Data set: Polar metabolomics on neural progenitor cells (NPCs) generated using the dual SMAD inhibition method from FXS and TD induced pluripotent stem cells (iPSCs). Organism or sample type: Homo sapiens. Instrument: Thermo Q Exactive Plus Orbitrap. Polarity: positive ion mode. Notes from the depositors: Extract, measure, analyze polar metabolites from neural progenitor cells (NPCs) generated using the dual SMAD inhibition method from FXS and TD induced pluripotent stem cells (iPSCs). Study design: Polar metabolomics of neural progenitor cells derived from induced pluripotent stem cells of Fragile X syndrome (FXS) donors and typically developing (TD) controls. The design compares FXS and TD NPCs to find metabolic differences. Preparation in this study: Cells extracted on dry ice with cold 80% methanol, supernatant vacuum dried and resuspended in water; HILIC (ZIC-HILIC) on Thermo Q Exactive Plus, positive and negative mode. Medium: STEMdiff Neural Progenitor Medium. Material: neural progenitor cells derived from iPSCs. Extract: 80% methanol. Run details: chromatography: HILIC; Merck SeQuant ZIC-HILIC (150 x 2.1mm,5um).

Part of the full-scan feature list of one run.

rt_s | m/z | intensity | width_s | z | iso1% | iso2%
286 | 241.154 | 5.5e5 | 21 | 1 | 12 | -
286 | 172.116 | 3.0e5 | 187 | - | - | -
286 | 120.076 | 2.4e5 | 9 | - | - | -
286 | 166.096 | 1.8e5 | 17 | - | - | -
286 | 226.024 | 1.1e5 | 17 | - | - | -
286 | 209.069 | 8.9e4 | 21 | - | - | -
286 | 121.065 | 8.6e4 | 16 | - | - | -
286 | 133.097 | 6.2e4 | 33 | - | - | -
286 | 428.275 | 6.2e4 | 9 | - | - | -
286 | 120.039 | 5.9e4 | 9 | - | - | -
286 | 236.073 | 5.8e4 | 34 | - | - | -
286 | 147.076 | 5.4e4 | 16 | - | - | -
288 | 250.051 | 4.4e5 | 37 | - | - | -
288 | 387.195 | 2.7e5 | 14 | - | - | -
288 | 121.078 | 1.3e5 | 10 | - | - | -
288 | 217.118 | 9.3e4 | 20 | - | - | -
288 | 192.069 | 5.5e4 | 13 | - | - | -
288 | 264.196 | 4.9e4 | 11 | - | - | -
289 | 149.060 | 6.3e5 | 17 | 1 | 11 | -
289 | 86.061 | 5.5e5 | 44 | - | - | -
289 | 214.091 | 5.1e5 | 114 | - | - | -
289 | 91.055 | 3.6e5 | 19 | - | - | -
289 | 207.113 | 2.9e5 | 14 | - | - | -
289 | 194.085 | 2.7e5 | 91 | - | - | -
289 | 179.064 | 2.3e5 | 191 | - | - | -
289 | 148.076 | 2.1e5 | 19 | - | - | -
289 | 174.076 | 1.8e5 | 14 | - | - | -
289 | 397.111 | 1.7e5 | 11 | - | - | -
289 | 332.129 | 1.4e5 | 14 | - | - | -
289 | 105.070 | 1.4e5 | 10 | - | - | -
289 | 244.063 | 1.3e5 | 16 | - | - | -
289 | 186.222 | 1.3e5 | 46 | - | - | -
289 | 192.087 | 1.2e5 | 21 | - | - | -
289 | 387.271 | 1.1e5 | 21 | - | - | -
289 | 116.107 | 9.1e4 | 167 | - | - | -
289 | 255.145 | 9.0e4 | 21 | - | - | -
289 | 77.039 | 9.0e4 | 9 | - | - | -
289 | 276.137 | 8.4e4 | 17 | - | - | -
289 | 212.105 | 8.2e4 | 10 | - | - | -
289 | 119.073 | 7.5e4 | 9 | - | - | -
289 | 175.119 | 7.4e4 | 34 | - | - | -
289 | 151.087 | 7.4e4 | 50 | - | - | -
289 | 377.229 | 7.3e4 | 19 | - | - | -
289 | 187.108 | 6.9e4 | 40 | - | - | -
289 | 256.263 | 6.8e4 | 37 | - | - | -
289 | 141.139 | 6.8e4 | 37 | - | - | -
289 | 161.107 | 6.1e4 | 11 | - | - | -
289 | 142.061 | 5.8e4 | 33 | - | - | -
289 | 165.050 | 5.6e4 | 9 | - | - | -
289 | 399.236 | 5.3e4 | 19 | - | - | -
289 | 162.103 | 5.2e4 | 20 | - | - | -
289 | 127.062 | 4.8e4 | 24 | - | - | -
289 | 93.041 | 4.7e4 | 34 | - | - | -
289 | 148.112 | 4.5e4 | 27 | - | - | -
290 | 190.086 | 4.3e5 | 13 | - | - | -
290 | 89.108 | 4.2e5 | 50 | - | - | -
290 | 167.084 | 2.6e5 | 13 | - | - | -
290 | 229.155 | 2.3e5 | 17 | - | - | -
290 | 261.121 | 1.2e5 | 54 | - | - | -
290 | 76.040 | 1.1e5 | 174 | - | - | -
290 | 295.158 | 1.1e5 | 21 | - | - | -
290 | 346.161 | 9.8e4 | 11 | - | - | -
290 | 102.047 | 8.6e4 | 10 | - | - | -
290 | 129.066 | 8.2e4 | 68 | - | - | -
290 | 93.070 | 8.1e4 | 17 | - | - | -
290 | 302.171 | 7.7e4 | 26 | - | - | -
290 | 136.112 | 7.6e4 | 33 | - | - | -
290 | 192.102 | 7.3e4 | 27 | - | - | -
290 | 326.182 | 6.8e4 | 30 | - | - | -
290 | 175.108 | 6.6e4 | 17 | - | - | -
290 | 285.094 | 6.0e4 | 43 | - | - | -
290 | 316.137 | 5.9e4 | 19 | - | - | -
290 | 189.087 | 4.3e4 | 11 | - | - | -
292 | 215.154 | 5.9e5 | 13 | 1 | 15 | -
292 | 156.066 | 3.4e5 | 19 | - | - | -
292 | 193.095 | 2.0e5 | 43 | - | - | -
292 | 166.064 | 1.3e5 | 17 | - | - | -
292 | 208.100 | 1.0e5 | 24 | - | - | -
292 | 305.157 | 8.1e4 | 11 | - | - | -
292 | 141.102 | 7.9e4 | 46 | - | - | -
292 | 154.086 | 7.5e4 | 97 | - | - | -
292 | 239.106 | 6.7e4 | 19 | - | - | -
292 | 270.109 | 6.5e4 | 14 | - | - | -
292 | 103.087 | 6.5e4 | 44 | - | - | -
292 | 167.131 | 6.4e4 | 10 | - | - | -
292 | 269.124 | 6.3e4 | 16 | - | - | -
292 | 164.115 | 5.7e4 | 29 | - | - | -
292 | 198.112 | 5.5e4 | 43 | - | - | -
293 | 194.118 | 3.1e5 | 194 | - | - | -
293 | 235.080 | 8.6e4 | 41 | - | - | -
293 | 173.165 | 6.0e4 | 37 | - | - | -
293 | 198.124 | 4.5e4 | 23 | - | - | -
295 | 276.144 | 2.6e5 | 21 | - | - | -
295 | 388.342 | 1.5e5 | 180 | - | - | -
295 | 250.043 | 1.3e5 | 23 | - | - | -
295 | 157.080 | 1.3e5 | 14 | - | - | -
295 | 178.108 | 8.8e4 | 33 | - | - | -
295 | 185.111 | 7.8e4 | 50 | - | - | -
295 | 241.184 | 6.2e4 | 26 | - | - | -
296 | 168.069 | 1.7e5 | 6 | - | - | -
296 | 339.264 | 1.2e5 | 53 | - | - | -
296 | 185.129 | 9.0e4 | 11 | - | - | -
296 | 408.273 | 8.4e4 | 30 | - | - | -
296 | 208.064 | 8.4e4 | 16 | - | - | -
296 | 351.163 | 7.7e4 | 16 | - | - | -
296 | 222.149 | 5.9e4 | 9 | - | - | -
296 | 89.060 | 5.3e4 | 24 | - | - | -
296 | 171.138 | 5.0e4 | 11 | - | - | -
296 | 108.081 | 5.0e4 | 14 | - | - | -
296 | 286.238 | 4.9e4 | 23 | - | - | -
296 | 209.154 | 4.0e4 | 20 | - | - | -
298 | 189.073 | 2.4e5 | 14 | - | - | -
298 | 290.135 | 7.7e4 | 16 | - | - | -
298 | 312.167 | 7.0e4 | 60 | - | - | -
298 | 152.038 | 6.6e4 | 16 | - | - | -
298 | 400.887 | 5.8e4 | 24 | - | - | -
298 | 269.074 | 5.3e4 | 14 | - | - | -
298 | 186.113 | 5.1e4 | 23 | - | - | -
299 | 139.098 | 4.2e5 | 16 | - | - | -
299 | 159.028 | 9.8e4 | 14 | - | - | -
299 | 102.067 | 8.2e4 | 60 | - | - | -
299 | 183.088 | 5.5e4 | 13 | - | - | -
299 | 154.990 | 5.1e4 | 17 | - | - | -
299 | 106.053 | 4.6e4 | 23 | - | - | -
300 | 128.954 | 4.4e5 | 26 | - | - | -
300 | 206.040 | 1.1e5 | 16 | - | - | -
300 | 70.066 | 6.7e4 | 17 | - | - | -
300 | 85.040 | 5.6e4 | 17 | - | - | -
300 | 416.373 | 5.2e4 | 27 | - | - | -
300 | 232.169 | 4.4e4 | 14 | - | - | -
300 | 275.175 | 4.2e4 | 16 | - | - | -
302 | 144.066 | 2.7e5 | 29 | - | - | -
302 | 102.055 | 1.4e5 | 33 | - | - | -
302 | 212.105 | 5.0e4 | 11 | - | - | -
303 | 250.080 | 3.1e5 | 16 | - | - | -
303 | 266.054 | 1.4e5 | 10 | - | - | -
303 | 113.048 | 1.3e5 | 16 | - | - | -
303 | 125.038 | 8.2e4 | 51 | - | - | -
303 | 329.182 | 7.3e4 | 23 | - | - | -
303 | 330.060 | 6.1e4 | 11 | - | - | -
303 | 377.229 | 4.5e4 | 20 | - | - | -
305 | 213.123 | 2.7e5 | 29 | - | - | -
305 | 322.107 | 1.1e5 | 19 | - | - | -
305 | 253.122 | 9.6e4 | 16 | - | - | -
305 | 223.034 | 6.6e4 | 14 | - | - | -
305 | 98.985 | 5.7e4 | 14 | - | - | -
305 | 129.055 | 5.1e4 | 14 | - | - | -
305 | 95.024 | 4.4e4 | 14 | - | - | -
305 | 179.126 | 4.0e4 | 10 | - | - | -
306 | 120.066 | 2.7e5 | 20 | - | - | -
306 | 100.022 | 2.0e5 | 16 | - | - | -
306 | 201.052 | 1.6e5 | 16 | - | - | -
306 | 201.123 | 8.5e4 | 30 | - | - | -
306 | 141.051 | 8.2e4 | 57 | - | - | -
306 | 122.007 | 5.4e4 | 9 | - | - | -
308 | 164.038 | 6.1e5 | 14 | - | - | -
308 | 146.027 | 5.7e5 | 14 | - | - | -
308 | 253.085 | 1.4e5 | 17 | - | - | -
308 | 97.992 | 7.3e4 | 47 | - | - | -
308 | 275.067 | 6.6e4 | 9 | - | - | -
308 | 112.054 | 6.4e4 | 10 | - | - | -
308 | 94.046 | 6.3e4 | 14 | - | - | -
308 | 218.936 | 6.3e4 | 11 | - | - | -
308 | 166.064 | 4.9e4 | 16 | - | - | -
308 | 211.133 | 3.9e4 | 11 | - | - | -
309 | 129.102 | 4.3e5 | 19 | - | - | -
309 | 164.067 | 3.0e5 | 73 | - | - | -
309 | 169.097 | 6.6e4 | 47 | - | - | -
309 | 560.471 | 6.4e4 | 31 | - | - | -
309 | 316.954 | 6.1e4 | 9 | - | - | -
309 | 208.002 | 5.4e4 | 10 | - | - | -
310 | 203.103 | 1.3e5 | 20 | - | - | -
310 | 148.060 | 6.9e4 | 17 | - | - | -
310 | 217.154 | 6.7e4 | 10 | - | - | -
310 | 165.091 | 3.9e4 | 16 | - | - | -
312 | 146.980 | 5.8e5 | 6 | - | - | -
312 | 129.139 | 2.6e5 | 47 | - | - | -
312 | 193.064 | 1.2e5 | 16 | - | - | -
312 | 260.124 | 9.9e4 | 13 | - | - | -
312 | 142.948 | 6.3e4 | 33 | - | - | -
312 | 140.071 | 5.8e4 | 21 | - | - | -
312 | 127.050 | 4.9e4 | 20 | - | - | -
312 | 305.157 | 4.8e4 | 11 | - | - | -
312 | 168.102 | 4.7e4 | 9 | - | - | -
312 | 284.170 | 4.6e4 | 17 | - | - | -
312 | 182.118 | 3.8e4 | 14 | - | - | -
313 | 200.176 | 2.4e5 | 13 | - | - | -
313 | 284.197 | 1.7e5 | 57 | - | - | -
313 | 123.081 | 4.0e4 | 23 | - | - | -
315 | 176.066 | 4.7e5 | 11 | - | - | -
315 | 117.139 | 2.5e5 | 14 | - | - | -
315 | 262.165 | 2.3e5 | 19 | - | - | -
315 | 216.058 | 1.4e5 | 11 | - | - | -
315 | 253.129 | 1.1e5 | 13 | - | - | -
315 | 126.092 | 7.9e4 | 56 | - | - | -
315 | 246.145 | 5.8e4 | 16 | - | - | -
315 | 117.074 | 5.7e4 | 11 | - | - | -
315 | 277.151 | 5.2e4 | 9 | - | - | -
315 | 186.008 | 5.2e4 | 24 | - | - | -
315 | 222.149 | 4.8e4 | 6 | - | - | -
315 | 270.103 | 4.5e4 | 10 | - | - | -
316 | 122.081 | 3.6e5 | 27 | - | - | -
316 | 258.108 | 1.6e5 | 14 | - | - | -
316 | 370.233 | 1.1e5 | 13 | - | - | -
316 | 236.124 | 1.1e5 | 11 | - | - | -
316 | 353.209 | 9.1e4 | 13 | - | - | -
316 | 221.092 | 9.1e4 | 11 | - | - | -
316 | 329.142 | 7.6e4 | 7 | - | - | -
316 | 226.180 | 6.7e4 | 9 | - | - | -
316 | 332.145 | 5.8e4 | 10 | - | - | -
316 | 762.592 | 5.7e4 | 7 | - | - | -
316 | 167.118 | 4.5e4 | 6 | - | - | -
318 | 190.107 | 3.0e5 | 103 | - | - | -
318 | 407.269 | 2.1e5 | 57 | - | - | -
318 | 133.099 | 1.6e5 | 13 | - | - | -
318 | 210.079 | 1.3e5 | 11 | - | - | -
318 | 493.306 | 9.3e4 | 9 | - | - | -
318 | 235.090 | 9.1e4 | 10 | - | - | -
318 | 222.079 | 7.7e4 | 11 | - | - | -
318 | 326.192 | 7.7e4 | 9 | - | - | -
318 | 348.174 | 7.3e4 | 7 | - | - | -
318 | 147.076 | 6.8e4 | 21 | - | - | -
318 | 162.022 | 6.7e4 | 7 | - | - | -
318 | 215.094 | 5.8e4 | 10 | - | - | -
318 | 199.108 | 5.3e4 | 24 | - | - | -
319 | 146.165 | 4.2e5 | 51 | - | - | -
319 | 158.081 | 3.2e5 | 14 | - | - | -
319 | 173.128 | 3.1e5 | 14 | - | - | -
319 | 156.077 | 1.7e5 | 33 | - | - | -
319 | 106.087 | 5.5e4 | 21 | - | - | -
319 | 428.275 | 5.4e4 | 30 | - | - | -
320 | 318.113 | 4.9e5 | 16 | - | - | -
320 | 235.075 | 4.7e5 | 16 | - | - | -
320 | 290.086 | 1.4e5 | 6 | - | - | -
320 | 312.111 | 1.1e5 | 10 | - | - | -
320 | 144.138 | 1.0e5 | 170 | - | - | -
320 | 226.123 | 3.9e4 | 17 | - | - | -
322 | 302.114 | 5.1e5 | 14 | - | - | -
322 | 241.079 | 4.8e5 | 7 | - | - | -
322 | 279.059 | 4.1e5 | 7 | - | - | -
322 | 278.065 | 3.2e5 | 13 | - | - | -
322 | 521.170 | 2.6e5 | 6 | - | - | -
322 | 299.043 | 1.6e5 | 7 | - | - | -
322 | 202.071 | 1.4e5 | 8 | - | - | -
322 | 236.149 | 6.7e4 | 40 | - | - | -
323 | 168.077 | 1.7e5 | 10 | - | - | -
323 | 126.055 | 1.5e5 | 177 | - | - | -
325 | 501.182 | 6.1e5 | 6 | - | - | -
325 | 84.045 | 5.5e5 | 28 | - | - | -
325 | 227.113 | 3.8e5 | 10 | - | - | -
325 | 115.123 | 3.2e5 | 61 | - | - | -
326 | 184.060 | 3.3e5 | 13 | - | - | -
326 | 753.254 | 3.3e5 | 6 | - | - | -
326 | 147.113 | 2.8e5 | 185 | - | - | -
326 | 81.920 | 2.2e5 | 6 | - | - | -
326 | 268.103 | 2.0e5 | 10 | - | - | -
327 | 239.159 | 4.4e5 | 10 | - | - | -
327 | 516.163 | 3.3e5 | 8 | - | - | -
327 | 133.079 | 3.1e5 | 192 | - | - | -
327 | 85.029 | 2.6e5 | 10 | - | - | -
329 | 452.190 | 3.5e5 | 7 | - | - | -
330 | 215.154 | 6.2e5 | 7 | - | - | -
330 | 74.060 | 3.5e5 | 7 | - | - | -
330 | 144.102 | 2.6e5 | 11 | - | - | -
332 | 286.159 | 5.8e5 | 27 | - | - | -
332 | 70.065 | 2.9e5 | 20 | - | - | -
333 | 221.095 | 5.9e5 | 17 | - | - | -
333 | 137.046 | 4.5e5 | 20 | - | - | -
335 | 79.478 | 6.2e5 | 13 | - | - | -
335 | 113.108 | 6.1e5 | 97 | - | - | -
335 | 132.099 | 3.8e5 | 15 | - | - | -
336 | 481.195 | 6.0e5 | 17 | - | - | -
336 | 953.902 | 5.9e5 | 15 | - | - | -
336 | 81.976 | 4.4e5 | 10 | - | - | -
336 | 81.976 | 2.4e5 | 10 | - | - | -
337 | 117.102 | 3.7e5 | 18 | - | - | -
337 | 472.179 | 3.5e5 | 20 | - | - | -
337 | 79.477 | 3.4e5 | 14 | - | - | -
337 | 726.288 | 2.9e5 | 25 | 2 | 128 | -
339 | 977.383 | 4.6e5 | 27 | - | - | -
339 | 740.284 | 2.9e5 | 16 | - | - | -
342 | 99.056 | 2.7e5 | 61 | - | - | -
343 | 297.159 | 5.9e5 | 21 | - | - | -
343 | 133.079 | 3.8e5 | 13 | - | - | -
343 | 299.043 | 3.4e5 | 7 | - | - | -
344 | 74.061 | 5.9e5 | 7 | - | - | -
344 | 152.054 | 5.8e5 | 14 | - | - | -
344 | 109.076 | 5.1e5 | 17 | - | - | -
344 | 607.238 | 4.0e5 | 8 | 2 | 92 | -
344 | 237.316 | 4.0e5 | 10 | - | - | -
344 | 240.916 | 3.9e5 | 10 | - | - | -
344 | 206.100 | 3.6e5 | 14 | - | - | -
344 | 81.920 | 2.2e5 | 14 | - | - | -
344 | 120.081 | 2.1e5 | 27 | - | - | -
346 | 753.256 | 4.0e5 | 13 | - | - | -
346 | 451.197 | 3.0e5 | 10 | - | - | -
346 | 488.189 | 3.0e5 | 8 | - | - | -
346 | 166.086 | 2.9e5 | 48 | - | - | -
346 | 128.107 | 1.6e5 | 4 | - | - | -
346 | 162.076 | 1.6e5 | 11 | - | - | -
347 | 379.238 | 4.5e5 | 57 | - | - | -
347 | 109.101 | 1.3e5 | 6 | - | - | -
347 | 203.139 | 1.1e5 | 11 | - | - | -
349 | 314.269 | 4.1e5 | 137 | - | - | -
349 | 102.055 | 3.1e5 | 17 | - | - | -
349 | 172.060 | 2.4e5 | 10 | - | - | -
349 | 269.099 | 2.0e5 | 50 | - | - | -
349 | 137.071 | 1.4e5 | 11 | - | - | -
349 | 213.094 | 1.0e5 | 11 | - | - | -
349 | 142.123 | 1.0e5 | 47 | - | - | -
350 | 759.267 | 3.7e5 | 10 | 1 | 33 | -
350 | 144.138 | 1.3e5 | 50 | - | - | -
351 | 176.038 | 3.4e5 | 14 | - | - | -
351 | 601.334 | 2.3e5 | 17 | 1 | 34 | -
351 | 710.274 | 1.9e5 | 9 | - | - | -
351 | 360.180 | 1.3e5 | 19 | - | - | -
351 | 118.065 | 1.2e5 | 26 | - | - | -
351 | 538.119 | 1.2e5 | 7 | - | - | -
351 | 172.169 | 1.0e5 | 44 | - | - | -
351 | 124.039 | 8.9e4 | 41 | - | - | -
353 | 521.170 | 3.8e5 | 13 | 1 | 20 | -
353 | 311.164 | 2.0e5 | 48 | - | - | -
353 | 100.051 | 1.9e5 | 145 | - | - | -
353 | 781.249 | 1.1e5 | 9 | - | - | -
353 | 164.093 | 1.1e5 | 34 | - | - | -
353 | 301.171 | 1.0e5 | 14 | - | - | -
353 | 211.069 | 9.5e4 | 11 | - | - | -
353 | 628.374 | 7.1e4 | 39 | - | - | -
353 | 76.076 | 5.7e4 | 41 | - | - | -
353 | 215.094 | 5.1e4 | 6 | - | - | -
353 | 142.159 | 5.0e4 | 7 | - | - | -
353 | 786.601 | 4.8e4 | 31 | - | - | -
354 | 312.167 | 9.7e4 | 20 | - | - | -
354 | 276.067 | 8.9e4 | 11 | - | - | -
354 | 270.217 | 6.6e4 | 37 | - | - | -
354 | 473.179 | 6.2e4 | 7 | - | - | -
354 | 186.112 | 5.9e4 | 30 | - | - | -
356 | 228.232 | 2.1e5 | 144 | - | - | -
356 | 315.272 | 8.5e4 | 46 | - | - | -
356 | 88.040 | 8.4e4 | 16 | - | - | -
356 | 354.078 | 7.5e4 | 13 | - | - | -
356 | 237.196 | 6.0e4 | 39 | - | - | -
356 | 187.071 | 6.0e4 | 10 | - | - | -
356 | 430.110 | 5.5e4 | 9 | - | - | -
357 | 106.050 | 4.5e5 | 13 | - | - | -
357 | 205.082 | 2.8e5 | 16 | - | - | -
357 | 161.096 | 1.7e5 | 141 | - | - | -
357 | 543.151 | 1.5e5 | 16 | - | - | -
357 | 94.046 | 7.6e4 | 39 | - | - | -
357 | 663.453 | 6.2e4 | 40 | - | - | -
357 | 452.105 | 6.0e4 | 9 | - | - | -
357 | 278.203 | 4.0e4 | 17 | - | - | -
359 | 139.050 | 6.3e5 | 13 | - | - | -
359 | 227.064 | 2.5e5 | 11 | - | - | -
359 | 186.076 | 2.5e5 | 34 | - | - | -
359 | 192.024 | 2.4e5 | 13 | - | - | -
359 | 144.066 | 1.7e5 | 48 | - | - | -
359 | 261.076 | 1.6e5 | 13 | - | - | -
359 | 258.108 | 1.2e5 | 14 | - | - | -
359 | 250.140 | 8.8e4 | 10 | - | - | -
359 | 471.206 | 7.6e4 | 23 | - | - | -
359 | 251.070 | 7.3e4 | 20 | - | - | -
359 | 94.066 | 6.0e4 | 6 | - | - | -
359 | 131.082 | 5.2e4 | 36 | - | - | -
359 | 211.133 | 4.8e4 | 20 | - | - | -
360 | 504.173 | 3.4e5 | 13 | 1 | 26 | -
360 | 222.097 | 1.9e5 | 21 | - | - | -
360 | 159.157 | 8.1e4 | 41 | - | - | -
360 | 148.087 | 7.5e4 | 44 | - | - | -
360 | 322.187 | 6.0e4 | 11 | - | - | -
360 | 188.093 | 4.7e4 | 21 | - | - | -
360 | 168.113 | 3.7e4 | 19 | - | - | -
361 | 487.178 | 5.9e5 | 10 | 1 | 26 | -
361 | 95.061 | 5.0e5 | 105 | - | - | -
361 | 514.250 | 2.3e5 | 30 | 2 | 65 | -
361 | 282.048 | 2.0e5 | 14 | - | - | -
361 | 155.154 | 1.3e5 | 36 | - | - | -
361 | 134.118 | 9.3e4 | 27 | - | - | -
361 | 157.079 | 9.0e4 | 33 | - | - | -
361 | 267.155 | 6.8e4 | 14 | - | - | -
361 | 108.064 | 6.3e4 | 11 | - | - | -
361 | 137.107 | 5.9e4 | 10 | - | - | -
361 | 113.048 | 5.6e4 | 9 | - | - | -
361 | 285.065 | 5.1e4 | 16 | - | - | -
361 | 226.123 | 4.5e4 | 10 | - | - | -
361 | 167.118 | 4.3e4 | 9 | - | - | -
361 | 277.180 | 4.0e4 | 13 | - | - | -
363 | 206.129 | 7.8e4 | 41 | - | - | -
363 | 324.096 | 5.1e4 | 11 | - | - | -
363 | 205.090 | 3.6e4 | 13 | - | - | -
364 | 124.059 | 2.4e5 | 57 | - | - | -
364 | 168.066 | 9.0e4 | 39 | - | - | -
364 | 160.097 | 6.6e4 | 43 | - | - | -
364 | 172.146 | 6.1e4 | 30 | - | - | -
364 | 159.100 | 5.5e4 | 24 | - | - | -
364 | 122.060 | 4.4e4 | 13 | - | - | -
364 | 193.108 | 4.4e4 | 14 | - | - | -
364 | 197.165 | 4.3e4 | 17 | - | - | -
366 | 323.062 | 1.3e5 | 26 | - | - | -
366 | 301.068 | 7.8e4 | 23 | - | - | -
